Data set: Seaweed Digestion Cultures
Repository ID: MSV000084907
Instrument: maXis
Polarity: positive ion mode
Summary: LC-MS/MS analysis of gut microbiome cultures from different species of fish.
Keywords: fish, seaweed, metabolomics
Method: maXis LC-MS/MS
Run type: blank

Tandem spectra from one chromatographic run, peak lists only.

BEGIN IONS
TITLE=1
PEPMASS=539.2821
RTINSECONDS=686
123.042 14
137.058 7
158.966 5
179.068 4
181.083 9
193.085 5
195.098 4
200.952 29
209.078 6
221.115 4
223.096 4
235.135 5
237.110 16
251.125 7
256.263 12
281.294 14
282.280 100
283.283 20
284.290 6
293.136 6
295.152 6
299.306 26
300.308 5
309.131 4
311.294 10
537.258 8
537.538 5
539.285 8
END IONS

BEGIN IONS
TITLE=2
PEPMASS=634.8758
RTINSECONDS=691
90.977 11
123.041 7
158.964 46
163.072 6
177.089 6
179.068 5
181.084 5
193.083 5
195.098 4
209.078 6
211.093 4
221.113 4
226.951 100
235.129 4
237.111 9
251.123 4
295.151 5
351.177 4
362.926 8
END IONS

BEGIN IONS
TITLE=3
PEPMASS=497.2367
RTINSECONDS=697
83.062 9
90.977 59
123.041 37
137.057 9
158.964 100
163.072 9
177.088 9
179.067 13
181.083 16
193.083 14
195.099 7
197.078 13
209.077 14
221.113 9
223.098 10
226.951 80
235.130 21
237.110 27
249.110 9
251.126 20
253.102 8
267.117 9
293.135 9
295.151 10
297.132 8
351.179 7
495.254 14
497.244 7
END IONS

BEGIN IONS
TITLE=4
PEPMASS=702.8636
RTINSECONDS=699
90.978 7
123.041 10
137.056 6
158.964 25
179.070 4
181.087 4
195.097 7
197.079 5
209.076 6
226.952 100
237.110 8
251.123 4
267.121 5
294.938 6
295.154 5
311.148 7
323.148 6
362.926 12
367.171 5
430.910 6
671.385 6
699.628 9
700.631 9
END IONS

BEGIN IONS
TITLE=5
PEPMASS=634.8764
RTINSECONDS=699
90.977 9
123.041 11
158.964 40
181.083 7
193.084 6
195.097 5
197.080 5
209.080 4
226.951 100
237.113 5
249.146 4
277.141 5
295.149 5
323.142 7
362.924 12
END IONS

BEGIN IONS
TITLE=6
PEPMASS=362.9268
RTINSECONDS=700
90.977 100
121.063 7
123.041 9
137.058 8
158.964 76
161.020 5
162.997 5
193.081 13
209.078 7
221.115 6
226.951 30
235.095 7
235.130 6
237.110 7
251.086 6
251.126 5
277.104 4
277.177 5
295.113 8
305.136 9
307.117 7
307.148 14
361.147 7
361.194 9
361.235 12
361.270 19
END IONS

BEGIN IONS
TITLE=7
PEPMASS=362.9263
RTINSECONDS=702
90.978 100
123.042 9
137.056 7
158.964 95
161.018 9
162.996 8
179.069 10
191.070 10
193.084 11
205.085 6
219.097 6
221.114 10
226.950 45
235.097 8
235.128 7
237.109 17
273.142 7
275.167 7
277.144 8
295.115 8
305.135 12
305.209 7
307.116 12
307.151 14
361.154 16
361.203 9
361.233 15
361.273 17
END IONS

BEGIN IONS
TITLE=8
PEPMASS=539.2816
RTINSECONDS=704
90.977 21
123.041 84
137.057 47
179.068 32
181.083 37
193.083 44
195.099 26
197.078 43
200.953 100
209.081 27
221.080 26
223.092 31
226.951 40
237.109 68
251.125 32
256.263 86
267.119 29
277.143 30
279.124 24
282.282 21
283.261 25
284.295 49
293.134 23
295.151 43
311.145 22
311.295 76
537.256 53
539.280 42
END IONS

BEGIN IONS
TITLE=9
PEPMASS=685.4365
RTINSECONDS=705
123.042 4
137.058 2
158.962 2
177.088 1
179.068 1
179.104 1
181.083 3
193.084 3
195.100 1
197.077 2
209.077 2
221.116 2
223.093 1
226.950 3
235.129 2
237.112 4
251.126 3
253.103 1
295.151 2
309.130 2
309.165 1
311.148 2
323.149 1
351.183 1
367.170 1
683.358 1
683.626 4
685.436 100
END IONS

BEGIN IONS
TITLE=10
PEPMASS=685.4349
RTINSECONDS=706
123.041 3
132.987 1
137.058 2
158.963 1
179.070 2
181.082 2
193.084 1
195.100 1
197.078 3
209.078 2
211.093 1
226.951 4
235.130 1
237.110 2
239.091 1
251.128 1
253.104 2
253.141 1
295.151 1
307.152 1
311.148 2
325.167 1
337.161 1
353.196 1
683.349 1
683.573 2
683.627 6
685.435 100
END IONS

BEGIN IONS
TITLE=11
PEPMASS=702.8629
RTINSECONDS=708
90.977 5
123.041 9
137.058 4
158.965 21
181.084 6
195.102 7
197.076 5
207.100 4
211.096 5
226.951 100
227.952 5
237.110 6
253.103 5
362.927 11
430.910 5
671.379 6
699.630 11
700.632 9
END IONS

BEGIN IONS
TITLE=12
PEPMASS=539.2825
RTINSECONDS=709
123.042 61
132.987 32
137.059 31
158.964 24
163.072 23
177.088 26
181.083 34
193.083 24
195.099 32
197.078 28
200.953 94
209.081 34
221.115 22
237.110 68
251.126 33
256.265 85
265.104 25
277.144 32
282.280 61
284.293 43
291.156 23
293.135 28
295.152 43
311.294 100
351.180 24
537.254 53
537.303 30
539.275 34
END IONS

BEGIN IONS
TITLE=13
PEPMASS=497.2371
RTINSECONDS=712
90.977 55
121.063 11
123.042 28
137.057 8
158.964 100
177.089 8
179.068 12
181.083 20
193.082 16
195.098 7
197.078 9
209.080 15
221.113 9
226.951 64
235.130 10
237.109 21
249.110 8
251.124 11
253.107 10
253.139 6
267.119 7
277.143 8
295.151 10
309.130 7
365.159 6
437.214 6
495.258 9
495.289 6
END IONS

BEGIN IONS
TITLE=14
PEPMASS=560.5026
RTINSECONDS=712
90.978 8
121.062 8
123.043 10
132.986 4
137.057 7
158.964 5
181.082 13
193.083 6
195.099 6
197.081 6
207.101 4
209.078 10
211.094 9
218.921 6
223.094 6
226.951 8
235.097 5
235.131 7
237.109 13
251.126 6
253.104 4
271.112 5
295.152 4
311.146 6
317.171 4
557.302 4
557.501 6
560.502 100
END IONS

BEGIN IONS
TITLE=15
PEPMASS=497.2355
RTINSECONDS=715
90.977 58
121.062 10
123.042 26
125.022 7
137.057 16
158.964 100
163.073 13
177.087 8
179.069 10
181.083 17
193.083 20
195.097 7
197.078 8
209.077 18
211.091 7
226.952 61
235.129 12
237.109 21
253.104 8
293.134 8
295.152 15
307.152 12
309.130 12
309.163 9
351.174 7
367.170 7
495.246 13
497.241 9
END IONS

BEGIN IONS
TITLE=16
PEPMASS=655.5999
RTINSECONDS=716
121.063 3
123.042 11
137.057 6
158.963 8
179.068 6
179.105 3
181.085 4
191.029 3
195.101 5
197.077 5
209.080 3
211.093 3
223.094 6
226.954 5
237.109 9
251.128 4
253.102 3
265.104 5
293.138 6
295.118 3
295.152 3
309.132 3
309.167 4
311.144 4
323.148 4
367.170 4
653.341 4
655.600 100
END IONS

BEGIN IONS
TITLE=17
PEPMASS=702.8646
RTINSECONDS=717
90.977 6
123.042 12
137.058 4
158.964 23
181.084 7
195.100 6
197.078 5
209.080 8
226.952 100
227.957 4
237.109 6
251.125 6
267.120 5
283.115 4
362.926 15
430.911 7
699.627 9
700.630 9
END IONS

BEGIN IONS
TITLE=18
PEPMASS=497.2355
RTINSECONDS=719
90.977 45
121.063 10
123.041 36
137.057 17
158.964 100
163.073 9
165.051 9
179.067 20
179.105 8
181.083 19
193.083 14
195.099 11
197.078 11
209.078 9
221.117 10
226.951 71
235.131 11
237.110 32
251.090 11
251.123 8
263.125 9
267.116 8
277.141 8
293.136 14
295.149 8
311.145 7
495.252 18
497.236 13
END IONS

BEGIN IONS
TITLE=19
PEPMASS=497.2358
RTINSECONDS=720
83.060 9
90.977 53
121.062 9
123.041 24
137.057 10
158.964 100
163.072 9
164.081 8
177.087 11
179.068 14
181.082 18
193.083 14
195.099 11
197.079 8
209.078 14
221.115 9
223.095 15
226.950 58
237.109 24
251.089 9
251.127 11
253.103 9
265.104 8
295.152 9
309.166 7
495.219 11
495.257 14
497.242 9
END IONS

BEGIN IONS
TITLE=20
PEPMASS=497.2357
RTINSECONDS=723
90.977 37
121.065 8
123.041 32
124.048 8
137.058 16
158.964 100
163.074 13
179.069 12
179.105 12
181.082 19
193.083 13
195.101 18
209.079 12
211.096 7
223.093 9
226.951 56
235.132 12
237.109 29
249.110 7
251.124 16
253.107 15
279.121 9
283.114 8
293.142 7
295.150 12
323.150 7
351.177 8
495.262 21
END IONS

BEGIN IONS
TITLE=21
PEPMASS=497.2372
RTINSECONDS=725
90.978 48
121.063 5
123.042 21
132.988 5
137.058 10
153.051 5
158.964 100
163.073 8
165.051 5
177.088 5
179.067 7
179.105 6
181.084 7
193.082 8
195.099 9
197.078 6
209.078 12
221.114 7
226.952 68
237.110 10
251.092 8
251.123 6
253.103 9
267.119 8
295.154 8
307.156 5
369.194 5
495.250 11
END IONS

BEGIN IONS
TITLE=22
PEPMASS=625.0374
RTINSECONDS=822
477.990 4
540.006 12
622.029 100
623.031 19
END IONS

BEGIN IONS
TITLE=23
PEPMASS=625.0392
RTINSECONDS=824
477.990 4
540.006 11
622.029 100
623.032 20
END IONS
